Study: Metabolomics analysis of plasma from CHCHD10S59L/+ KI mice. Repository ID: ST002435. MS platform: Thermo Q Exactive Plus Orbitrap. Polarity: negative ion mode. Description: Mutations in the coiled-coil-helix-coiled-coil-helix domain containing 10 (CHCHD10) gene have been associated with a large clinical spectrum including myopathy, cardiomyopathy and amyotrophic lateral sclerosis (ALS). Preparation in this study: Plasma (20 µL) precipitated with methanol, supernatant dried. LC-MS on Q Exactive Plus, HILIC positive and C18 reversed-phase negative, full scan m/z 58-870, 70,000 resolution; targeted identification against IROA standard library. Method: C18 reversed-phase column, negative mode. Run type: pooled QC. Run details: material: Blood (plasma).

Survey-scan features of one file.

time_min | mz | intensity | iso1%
0.84 | 740.021 | 1.6e5 | -
0.85 | 254.927 | 8.0e5 | -
0.85 | 214.048 | 7.1e5 | -
0.85 | 277.973 | 6.6e5 | -
0.85 | 331.014 | 6.5e5 | -
0.85 | 270.901 | 6.2e5 | -
0.85 | 79.956 | 5.1e5 | -
0.85 | 158.039 | 5.0e5 | -
0.85 | 312.131 | 3.4e5 | -
0.85 | 74.023 | 3.0e5 | -
0.85 | 376.973 | 2.4e5 | -
0.85 | 108.011 | 2.3e5 | -
0.85 | 147.048 | 2.2e5 | -
0.85 | 323.038 | 2.2e5 | -
0.85 | 434.012 | 2.0e5 | -
0.85 | 111.008 | 2.0e5 | -
0.85 | 72.008 | 1.9e5 | -
0.85 | 301.056 | 1.7e5 | -
0.85 | 389.134 | 6.2e5 | -
0.85 | 338.888 | 3.8e5 | -
0.85 | 250.093 | 3.5e5 | -
0.85 | 334.038 | 3.4e5 | -
0.85 | 418.038 | 2.8e5 | -
0.85 | 265.995 | 2.8e5 | -
0.85 | 422.060 | 2.8e5 | -
0.85 | 107.034 | 2.6e5 | -
0.85 | 173.092 | 2.6e5 | -
0.85 | 311.110 | 2.5e5 | -
0.85 | 414.140 | 2.4e5 | -
0.85 | 182.043 | 2.3e5 | -
0.85 | 414.975 | 2.1e5 | -
0.85 | 411.115 | 2.1e5 | -
0.85 | 103.039 | 2.1e5 | -
0.85 | 125.003 | 1.9e5 | -
0.85 | 122.024 | 1.9e5 | -
0.85 | 332.029 | 1.7e5 | -
0.85 | 239.077 | 1.6e5 | -
0.86 | 125.010 | 9.8e5 | -
0.86 | 189.087 | 8.2e5 | -
0.86 | 354.152 | 8.2e5 | -
